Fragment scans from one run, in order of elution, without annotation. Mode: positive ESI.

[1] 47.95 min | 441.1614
{"MZ": [59.0400, 60.0050, 88.0680, 98.9950, 100.0270, 101.0891, 107.0930, 117.0141, 124.0350, 142.0840, 182.1530, 316.3071, 334.0851, 339.9191, 340.2690, 352.2380, 352.9221, 354.9890, 355.9640, 357.4180, 357.8770, 371.7420, 375.8121, 382.0930, 397.8801, 399.3660, 399.7531, 400.1500, 404.0981, 406.1560], "intensity": [268, 48, 999, 711, 119, 58, 42, 37, 41, 61, 32, 37, 32, 49, 32, 33, 128, 46, 95, 110, 170, 441, 34, 67, 49, 44, 96, 33, 55, 31]}

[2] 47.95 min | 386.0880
{"MZ": [72.8980, 73.9290, 91.1240, 99.0780, 100.1341, 149.0720, 149.9570, 166.9991, 168.0190, 219.1560, 220.9060, 221.2531, 222.1410, 225.0150, 225.9630, 227.9931, 239.1490, 240.0550, 245.0470, 296.0280, 299.1131, 299.8891, 300.2760, 357.8280, 369.2900], "intensity": [106, 117, 110, 112, 31, 78, 44, 130, 32, 34, 80, 70, 137, 404, 427, 81, 154, 231, 95, 91, 41, 65, 51, 999, 37]}

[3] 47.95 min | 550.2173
{"MZ": [149.0590, 150.8800, 221.0170, 222.0150, 223.0920, 224.9700, 226.9790, 238.8680, 239.1990, 240.0910, 241.0540, 295.2250, 297.1480, 300.0790, 357.1031, 372.1620, 384.8361, 425.9561, 426.8320, 468.8670, 510.9850], "intensity": [45, 30, 80, 66, 56, 52, 47, 36, 47, 67, 59, 31, 52, 42, 37, 39, 999, 45, 696, 439, 163]}

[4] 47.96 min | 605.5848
{"MZ": [69.0310, 70.9591, 83.0010, 95.0491, 97.0630, 106.9920, 108.9280, 111.1040, 121.0681, 123.1090, 136.9890, 165.1821, 195.2020, 225.2160, 247.1690, 264.9431, 265.3251, 272.3031, 285.2520, 293.2740, 299.3300, 339.1590, 346.2470, 359.7561, 414.1771, 416.0570, 430.6871, 456.8761, 457.8641, 465.7770, 477.9570, 479.6501, 487.3230, 493.7320, 521.9241, 570.5311], "intensity": [216, 177, 216, 319, 372, 82, 150, 92, 137, 139, 58, 76, 76, 123, 94, 61, 198, 66, 79, 93, 980, 55, 999, 57, 116, 71, 72, 62, 125, 57, 77, 56, 62, 56, 128, 886]}

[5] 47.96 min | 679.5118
{"MZ": [97.0590, 125.1101, 209.0471, 210.2630, 213.1100, 303.1170, 326.2140, 336.2901, 360.0600, 411.2690, 435.8591, 436.5001, 442.8010, 444.9940, 452.4231, 453.3591, 470.4960, 471.4991, 471.8860, 480.0100, 511.2021, 513.0980, 513.9531, 529.0710, 545.3390, 552.2191, 555.2140, 556.2291, 593.3930, 619.4610, 619.9860, 644.6171, 645.7140, 661.3680, 661.6740, 662.0870], "intensity": [66, 83, 190, 83, 70, 131, 385, 113, 98, 113, 211, 76, 106, 93, 149, 111, 100, 171, 201, 104, 122, 81, 140, 202, 85, 71, 70, 73, 85, 93, 205, 83, 89, 559, 999, 206]}

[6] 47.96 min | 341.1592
{"MZ": [56.0461, 57.0310, 68.8870, 71.0190, 72.9991, 73.8850, 85.0351, 88.1090, 90.9670, 91.8670, 99.0461, 100.0190, 102.0790, 103.1210, 110.0970, 111.0831, 112.0970, 114.0881, 124.0051, 133.1310, 169.9060, 192.9400, 208.1531, 222.1510, 240.0480, 255.8210, 256.2150, 259.9450, 267.9380, 282.1260, 286.2400, 299.8371, 302.9440, 323.9050, 325.8860, 326.2520], "intensity": [73, 494, 123, 156, 999, 371, 99, 103, 672, 192, 766, 269, 90, 53, 87, 73, 61, 57, 83, 52, 55, 49, 57, 52, 47, 68, 46, 48, 47, 55, 60, 46, 49, 92, 307, 59]}

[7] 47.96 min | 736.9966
{"MZ": [88.1010, 88.8851, 103.1251, 124.8760, 356.8840, 384.9101, 412.8180, 426.7601, 429.1180, 433.0410, 441.7850, 443.0280, 453.9241, 455.8860, 468.8260, 469.2360, 469.8330, 483.1430, 483.4590, 484.0001, 495.7180, 510.8621, 511.9330, 526.0610, 526.5370, 539.8980, 542.9241, 552.9750, 554.0710, 558.0630, 584.9191, 619.9360, 658.8310, 677.1440, 695.3491, 718.5680], "intensity": [358, 92, 110, 89, 206, 219, 92, 381, 75, 99, 206, 77, 174, 162, 254, 135, 157, 75, 81, 152, 81, 391, 123, 411, 73, 148, 98, 999, 78, 101, 76, 390, 480, 79, 141, 109]}

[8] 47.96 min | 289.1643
{"MZ": [56.9360, 66.9700, 69.0691, 71.0000, 72.9750, 81.0310, 84.9411, 97.1050, 98.9490, 101.9611, 107.0381, 109.0420, 120.8950, 123.0811, 125.0300, 135.0941, 136.8270, 142.8410, 145.9791, 146.8130, 148.8920, 160.9220, 177.0351, 178.9501, 186.9720, 189.1310, 205.1990, 215.1900, 223.2490, 228.8620, 229.1670, 230.0990, 230.7970, 231.1300, 247.0531, 271.1790], "intensity": [259, 146, 154, 87, 113, 224, 136, 164, 999, 114, 84, 75, 196, 197, 98, 200, 126, 66, 97, 80, 102, 107, 246, 114, 81, 170, 73, 90, 88, 287, 263, 104, 89, 88, 148, 484]}

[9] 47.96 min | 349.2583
{"MZ": [56.9990, 58.9830, 70.9950, 83.0231, 85.0821, 88.9630, 99.1221, 102.1320, 110.9410, 113.1080, 123.1050, 124.9691, 145.1930, 146.9751, 149.0440, 163.0870, 167.2030, 188.0630, 201.0821, 204.9741, 212.9320, 216.0261, 229.0341, 270.8350, 271.1410, 291.0810, 303.2490, 306.9920, 307.3581, 331.1221], "intensity": [158, 30, 30, 63, 71, 30, 81, 999, 30, 31, 74, 31, 31, 497, 185, 44, 42, 32, 42, 38, 101, 33, 500, 41, 72, 32, 42, 37, 42, 62]}

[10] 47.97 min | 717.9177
{"MZ": [184.0930, 356.8181, 358.7230, 384.8030, 386.7531, 400.8590, 401.9170, 403.0060, 414.8800, 415.3130, 427.7691, 428.8850, 443.8280, 453.9350, 470.8150, 471.1390, 484.9680, 485.7320, 495.8411, 498.7710, 510.8931, 512.9040, 516.8690, 521.8750, 523.7610, 524.0820, 526.1550, 527.8130, 538.9880, 544.9540, 551.9070, 552.8660, 565.8680, 567.3210, 580.8691, 608.0081], "intensity": [473, 239, 183, 182, 835, 262, 251, 189, 140, 127, 149, 665, 340, 135, 558, 230, 405, 286, 547, 317, 263, 999, 337, 167, 261, 154, 194, 148, 285, 341, 340, 139, 460, 135, 545, 444]}

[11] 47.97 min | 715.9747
{"MZ": [356.6630, 357.0100, 384.8420, 398.7631, 399.6851, 401.0040, 425.8460, 426.7300, 440.8770, 441.8850, 442.6931, 467.9070, 468.9570, 472.6670, 482.8470, 483.5370, 483.9960, 495.8690, 496.8820, 510.8790, 511.2810, 511.9200, 514.8610, 515.6191, 521.8010, 522.1080, 526.9640, 537.0051, 542.8701, 549.8190, 550.8110, 563.8190, 564.8800, 578.9490, 592.0050, 606.0390], "intensity": [430, 210, 869, 283, 546, 159, 99, 999, 101, 235, 106, 167, 793, 90, 102, 148, 406, 149, 103, 892, 275, 110, 563, 121, 131, 128, 102, 106, 502, 223, 111, 191, 293, 707, 258, 561]}

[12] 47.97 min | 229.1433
{"MZ": [55.0100, 56.9290, 66.8871, 68.9901, 70.9200, 72.9630, 81.0711, 84.9440, 88.1010, 88.9450, 93.0060, 97.0030, 100.0971, 101.0360, 105.0480, 108.1150, 111.0470, 114.1330, 115.1530, 120.9580, 131.0781, 133.0931, 135.0430, 137.0941, 141.0401, 142.0310, 145.0651, 147.1190, 150.9110, 159.1190, 171.0871, 173.0981, 183.2200, 186.1090, 193.1310, 211.0220], "intensity": [260, 284, 117, 483, 99, 58, 106, 107, 238, 52, 64, 127, 999, 38, 152, 175, 114, 251, 209, 33, 55, 84, 50, 72, 71, 77, 42, 84, 179, 99, 36, 76, 129, 37, 35, 88]}

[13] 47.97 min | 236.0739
{"MZ": [44.9320, 55.9370, 56.9970, 57.9900, 58.9910, 69.0041, 77.1070, 86.9580, 89.0100, 95.0940, 96.0590, 97.0160, 102.0940, 103.9360, 105.0850, 107.0201, 109.1351, 110.0740, 111.0350, 124.0460, 135.0250, 140.9350, 141.9071, 145.9761, 159.1340, 162.0310, 162.9320, 171.0310, 173.1430, 178.1710, 179.1350, 180.0860, 191.0951, 194.0240, 218.1340, 219.0390], "intensity": [46, 73, 704, 294, 154, 53, 109, 98, 53, 574, 41, 33, 308, 113, 122, 91, 81, 52, 32, 69, 53, 582, 32, 37, 35, 33, 48, 50, 34, 56, 229, 644, 63, 54, 120, 999]}

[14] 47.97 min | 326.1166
{"MZ": [58.9490, 62.0691, 71.0630, 84.9770, 88.1090, 93.0800, 94.9891, 112.0290, 117.0960, 121.1240, 125.0580, 135.9531, 152.9981, 168.0700, 175.1190, 178.0710, 183.0260, 207.0210, 209.2070, 228.2030, 241.9720, 266.2501, 272.9360, 283.8780, 309.2201], "intensity": [500, 41, 115, 71, 152, 38, 45, 46, 54, 147, 72, 32, 41, 59, 55, 49, 167, 37, 31, 33, 999, 50, 33, 132, 31]}

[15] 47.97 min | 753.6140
{"MZ": [86.0630, 184.0981, 185.1340, 186.0640, 570.6190], "intensity": [57, 999, 279, 136, 65]}

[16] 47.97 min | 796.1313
{"MZ": [102.0380, 103.0490, 184.0430, 470.8031, 514.9510, 527.8531, 539.9660, 552.5960, 554.9280, 559.9140, 577.6340, 586.7581, 674.4871], "intensity": [999, 129, 53, 66, 31, 102, 61, 31, 108, 36, 43, 100, 33]}

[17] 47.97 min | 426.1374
{"MZ": [57.0000, 102.0800, 164.0700, 210.9700, 228.9410, 230.9930, 271.0730, 307.9030, 348.7650, 349.1861, 354.8291, 355.7851, 383.3621, 383.8300, 384.2760, 397.7260, 409.0921], "intensity": [60, 54, 41, 36, 560, 34, 457, 32, 108, 97, 51, 999, 55, 155, 39, 53, 33]}

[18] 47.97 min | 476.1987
{"MZ": [88.0950, 102.0051, 142.1241, 148.9451, 149.9990, 150.8820, 151.1820, 166.9880, 167.9241, 202.0540, 221.0460, 222.0390, 223.2070, 223.9490, 224.9670, 227.0031, 228.1430, 238.9090, 240.0890, 241.0171, 242.1310, 284.1870, 296.0311, 297.1030, 298.0640, 299.9980, 301.1261, 301.8530, 302.1730, 338.3850, 356.0760, 371.1230, 372.1460, 419.0510, 447.1650, 461.3091], "intensity": [551, 389, 999, 296, 231, 88, 141, 187, 180, 267, 330, 218, 152, 225, 251, 173, 202, 106, 451, 210, 288, 106, 231, 240, 343, 287, 187, 152, 149, 88, 243, 231, 449, 95, 94, 139]}

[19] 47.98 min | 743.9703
{"MZ": [74.0280, 88.1000, 91.1031, 97.1240, 111.1201, 184.1241, 259.8280, 286.2321, 358.8540, 376.0201, 398.1160, 414.7060, 427.2550, 429.2010, 430.6690, 456.9040, 463.2730, 466.7510, 499.9310, 502.8830, 508.8890, 514.6230, 515.0550, 528.8981, 541.7861, 542.1061, 544.4871, 570.3120, 571.8980, 581.1200, 619.7750, 621.3740, 623.9760, 663.0430, 719.2620, 728.5981], "intensity": [199, 488, 87, 184, 88, 999, 83, 189, 97, 92, 114, 113, 131, 86, 187, 107, 101, 83, 442, 85, 95, 139, 313, 305, 243, 112, 91, 99, 98, 99, 98, 106, 351, 130, 106, 160]}

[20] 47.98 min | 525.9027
{"MZ": [355.7540, 371.7320, 398.8430, 399.7520, 441.7761, 483.8180], "intensity": [47, 485, 51, 999, 314, 89]}

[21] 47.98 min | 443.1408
{"MZ": [56.9711, 71.0570, 121.1600, 139.1451, 185.1201, 203.1830], "intensity": [67, 96, 49, 126, 276, 999]}

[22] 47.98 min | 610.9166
{"MZ": [73.0581, 91.0060, 149.0051, 166.8330, 220.9050, 239.0780, 240.1640, 268.9581, 284.0070, 284.7801, 285.1350, 285.8820, 299.0251, 299.7580, 300.2371, 345.8311, 355.0570, 356.1130, 373.2041, 374.0620, 384.3320, 393.7000, 399.8260, 413.8480, 414.8990, 421.2890, 426.8610, 442.2010, 462.7771, 468.8790, 489.9700, 504.9040, 510.8920, 526.9490, 542.9161, 547.0940], "intensity": [136, 82, 78, 55, 196, 257, 68, 55, 52, 98, 76, 57, 189, 77, 91, 57, 439, 999, 63, 41, 60, 52, 43, 45, 41, 40, 110, 49, 114, 157, 106, 81, 114, 41, 82, 57]}

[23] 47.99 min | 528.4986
{"MZ": [60.0550, 85.0121, 89.0701, 103.0920, 184.0800, 202.2330, 339.8750, 346.2471, 426.0551, 439.4080, 469.9070, 473.2250, 487.2290, 511.4321], "intensity": [56, 61, 39, 881, 999, 35, 42, 53, 33, 34, 37, 42, 38, 101]}

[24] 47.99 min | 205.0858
{"MZ": [54.9281, 56.9480, 68.9341, 82.1070, 86.9620, 87.9590, 94.0030, 97.0490, 97.8630, 106.0070, 107.1400, 108.0351, 113.9451, 114.9190, 119.0331, 120.0340, 121.0390, 122.0701, 122.9821, 124.0360, 130.9640, 132.9021, 134.0351, 135.1801, 136.0210, 143.0060, 146.0430, 149.1011, 149.9930, 160.0111, 163.0290, 163.8261, 165.0510, 177.9480, 188.1100, 191.0941], "intensity": [238, 234, 146, 135, 131, 151, 108, 86, 108, 86, 86, 277, 101, 246, 255, 142, 111, 399, 171, 263, 85, 437, 187, 112, 233, 101, 142, 467, 999, 313, 178, 207, 144, 447, 324, 252]}

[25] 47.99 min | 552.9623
{"MZ": [240.0430, 355.9200, 356.7670, 384.0190, 384.7150, 425.8730, 426.7450, 468.8290, 510.8690, 552.9650], "intensity": [34, 30, 268, 45, 999, 30, 744, 388, 184, 54]}

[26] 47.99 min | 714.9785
{"MZ": [120.9790, 354.7400, 382.8891, 383.6590, 384.0291, 397.8900, 399.6860, 424.8420, 425.7100, 426.1840, 439.7600, 440.7870, 466.6780, 467.1510, 467.8640, 471.7101, 482.5730, 482.9550, 495.0440, 508.9271, 509.9471, 510.8500, 513.4510, 513.8870, 520.7040, 535.8840, 540.8110, 541.8381, 550.6381, 563.0270, 564.0110, 573.2690, 577.9301, 578.6721, 591.0480, 605.0750], "intensity": [289, 146, 129, 334, 352, 287, 254, 273, 671, 396, 103, 371, 182, 114, 999, 182, 102, 397, 99, 107, 923, 97, 106, 433, 158, 170, 129, 358, 113, 100, 213, 97, 796, 112, 245, 551]}

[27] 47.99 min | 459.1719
{"MZ": [71.0301, 72.9770, 74.1010, 80.9771, 90.9820, 97.1000, 119.0750, 149.0900, 150.0340, 159.0490, 166.9860, 168.1160, 221.1730, 221.9820, 225.0300, 225.8250, 226.1400, 226.8611, 228.0970, 239.0930, 240.1010, 267.2910, 282.0370, 284.2250, 285.1770, 295.1040, 296.2150, 298.6760, 299.0290, 299.9460, 308.8530, 313.2000, 314.1131, 382.3160, 383.3291, 442.4140], "intensity": [94, 126, 84, 103, 306, 86, 198, 705, 205, 283, 421, 457, 614, 795, 919, 654, 349, 131, 191, 999, 643, 75, 273, 118, 92, 126, 410, 83, 638, 791, 78, 113, 99, 96, 729, 117]}

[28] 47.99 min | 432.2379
{"MZ": [74.9050, 84.8920, 88.1230, 98.9980, 101.9740, 119.1151, 135.0330, 168.0690, 266.9970, 276.3060, 355.2321, 361.9490, 406.3181, 414.3590], "intensity": [35, 34, 80, 92, 78, 999, 330, 38, 41, 38, 85, 156, 41, 33]}

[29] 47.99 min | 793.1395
{"MZ": [85.9390, 97.0240, 102.1370, 121.1210, 183.8931, 239.2330, 248.0820, 315.3870, 316.2640, 328.2540, 385.1410, 441.8971, 457.1940, 461.4250, 463.6880, 481.1860, 489.0020, 492.9780, 508.6580, 510.9400, 511.8130, 524.9700, 545.0200, 550.1440, 554.9720, 563.1910, 581.7960, 601.1870, 604.4951, 630.5800, 651.3430, 687.0820, 715.0580, 723.5081, 744.8690, 776.4431], "intensity": [34, 32, 999, 55, 113, 64, 53, 50, 44, 36, 38, 37, 78, 43, 52, 38, 63, 48, 63, 59, 44, 85, 53, 122, 57, 55, 41, 37, 72, 39, 44, 57, 127, 86, 77, 176]}

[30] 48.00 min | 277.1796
{"MZ": [57.0020, 57.9891, 68.9711, 82.9611, 91.0411, 97.0250, 107.0900, 108.0791, 115.0671, 121.1320, 125.1091, 133.1120, 133.8690, 135.1410, 141.9411, 154.8410, 157.9340, 159.0090, 159.9670, 162.0591, 173.0060, 176.1540, 176.9050, 178.2090, 184.1270, 191.9860, 204.9830, 210.0800, 214.9781, 221.0560, 222.0910, 232.1301, 235.0531, 236.1120, 243.1760, 260.2480], "intensity": [673, 124, 82, 127, 155, 160, 114, 71, 100, 83, 108, 97, 109, 73, 70, 87, 245, 88, 105, 177, 70, 120, 136, 137, 195, 167, 100, 69, 68, 105, 697, 216, 78, 999, 115, 180]}

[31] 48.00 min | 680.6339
{"MZ": [90.8670, 102.1420, 109.0591, 118.9850, 125.0571, 140.1240, 202.1400, 210.0811, 285.2470, 312.2880, 369.3071, 372.9490, 388.7370, 414.8021, 429.8040, 430.7370, 437.3190, 439.1480, 443.0680, 445.7060, 452.3680, 472.8010, 487.7121, 488.5461, 495.3750, 508.8240, 514.9791, 529.9850, 551.3541, 557.0360, 568.6420, 607.4500, 627.6951, 643.5920, 662.6221, 663.4930], "intensity": [109, 112, 106, 86, 94, 81, 88, 103, 117, 468, 75, 119, 262, 75, 69, 300, 101, 130, 73, 88, 69, 253, 95, 98, 491, 71, 255, 177, 999, 258, 93, 587, 68, 105, 645, 148]}

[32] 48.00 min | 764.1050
{"MZ": [88.1030, 102.1300, 103.0371, 504.2840, 511.8281, 513.0470, 538.9210, 551.1431, 620.9501, 629.5920], "intensity": [311, 999, 44, 35, 31, 44, 31, 46, 115, 33]}

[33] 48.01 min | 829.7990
{"MZ": [83.0810, 135.0890, 184.1500, 523.5060, 570.6180, 646.5010], "intensity": [30, 37, 184, 312, 999, 77]}

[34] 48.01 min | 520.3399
{"MZ": [74.0060, 85.1000, 88.0401, 102.1080, 183.8130, 184.1230, 264.1720, 299.2231, 299.9930, 337.4051, 502.3331], "intensity": [36, 31, 184, 999, 36, 379, 33, 59, 70, 35, 87]}

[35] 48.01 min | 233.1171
{"MZ": [55.0060, 56.9580, 59.0100, 67.0600, 68.9590, 70.9480, 74.0551, 81.0490, 83.0670, 93.0490, 97.0981, 104.9370, 106.9671, 109.0940, 111.0130, 117.0400, 123.0590, 133.1350, 135.0390, 145.1581, 149.1520, 159.0160, 161.1451, 163.1130, 172.9780, 174.8600, 175.1830, 177.1291, 178.1360, 191.1261, 197.1251, 205.0641, 215.1750, 215.8570, 217.0121, 218.0180], "intensity": [153, 999, 309, 110, 338, 164, 116, 184, 103, 247, 113, 123, 196, 257, 96, 75, 103, 146, 160, 76, 200, 314, 129, 232, 261, 137, 112, 751, 271, 259, 117, 170, 484, 75, 233, 125]}

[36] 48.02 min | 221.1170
{"MZ": [57.0101, 69.0730, 73.0181, 73.9661, 75.0370, 86.9640, 88.1120, 90.9940, 92.0710, 95.0330, 109.0111, 123.0211, 136.9510, 138.0691, 162.0041, 165.9631, 176.0900, 180.0881, 194.1501, 204.1520, 207.0471], "intensity": [79, 34, 836, 505, 55, 117, 114, 999, 661, 55, 34, 35, 30, 50, 128, 85, 60, 30, 30, 35, 32]}

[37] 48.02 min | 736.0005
{"MZ": [74.0710, 88.0020, 102.1160, 203.2241, 355.7890, 383.7660, 397.9340, 409.7811, 439.1350, 440.8430, 468.0691, 485.9150, 497.7380, 510.9860, 511.5300, 515.9920, 517.1821, 524.8120, 526.2841, 538.9800, 551.9640, 552.6260, 553.2090, 580.9270, 583.7450, 596.4930, 607.2490, 618.8280, 620.8530, 621.2010, 657.8351], "intensity": [272, 70, 999, 31, 39, 35, 38, 32, 35, 51, 117, 45, 44, 73, 37, 68, 45, 62, 52, 59, 201, 40, 83, 39, 47, 32, 39, 148, 67, 31, 86]}

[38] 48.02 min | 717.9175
{"MZ": [88.0830, 102.0561, 184.1250, 185.1380, 247.0811, 283.1160, 359.9470, 384.7130, 386.8520, 417.2790, 426.7641, 427.1451, 429.2220, 430.8990, 441.0230, 445.0201, 469.1031, 469.7001, 470.9460, 471.6790, 472.9761, 499.0560, 514.6021, 514.9690, 525.7560, 526.0720, 526.9020, 527.8310, 547.2141, 553.9350, 564.1830, 567.9960, 610.0041, 620.9960, 659.8510, 702.8790], "intensity": [999, 296, 622, 142, 158, 136, 130, 139, 244, 130, 188, 134, 135, 115, 129, 208, 217, 170, 210, 154, 225, 123, 295, 234, 186, 361, 125, 149, 150, 200, 130, 146, 246, 506, 129, 121]}

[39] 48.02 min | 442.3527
{"MZ": [58.9690, 60.0191, 73.9460, 88.0411, 96.9900, 99.0670, 100.0700, 103.0170, 115.0670, 117.0190, 148.9930, 153.0420, 159.0700, 188.2131, 198.9940, 211.1340, 226.9920, 229.1860, 328.0650, 340.9410, 342.2240, 351.9250, 353.1330, 356.8061, 373.0181, 385.0480, 425.2810], "intensity": [395, 134, 63, 999, 34, 438, 187, 46, 31, 43, 40, 42, 38, 30, 33, 52, 32, 61, 43, 46, 33, 76, 187, 82, 32, 37, 66]}

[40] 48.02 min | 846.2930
{"MZ": [73.0930, 78.9380, 86.1110, 97.1151, 148.9070, 166.8861, 184.0640, 210.8700, 220.9900, 225.0290, 227.1231, 239.0890, 286.2981, 294.8720, 295.2420, 299.0140, 323.0800, 355.2261, 356.8470, 357.9500, 369.1120, 401.8210, 426.5250, 510.2271, 512.7160, 538.1750, 573.5570, 575.7200, 601.6300, 604.6440, 608.1411, 656.0801, 662.5430, 663.4990, 761.5150, 799.1520], "intensity": [220, 133, 151, 188, 293, 119, 344, 120, 567, 862, 304, 999, 231, 297, 629, 798, 197, 147, 173, 202, 635, 131, 170, 121, 145, 159, 361, 130, 189, 210, 374, 233, 154, 194, 139, 126]}

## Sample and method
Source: Homo sapiens
Instrument: Orbitrap Eclipse
Material: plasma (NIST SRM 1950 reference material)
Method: MS/MS in quadrupole linear ion trap
Dataset: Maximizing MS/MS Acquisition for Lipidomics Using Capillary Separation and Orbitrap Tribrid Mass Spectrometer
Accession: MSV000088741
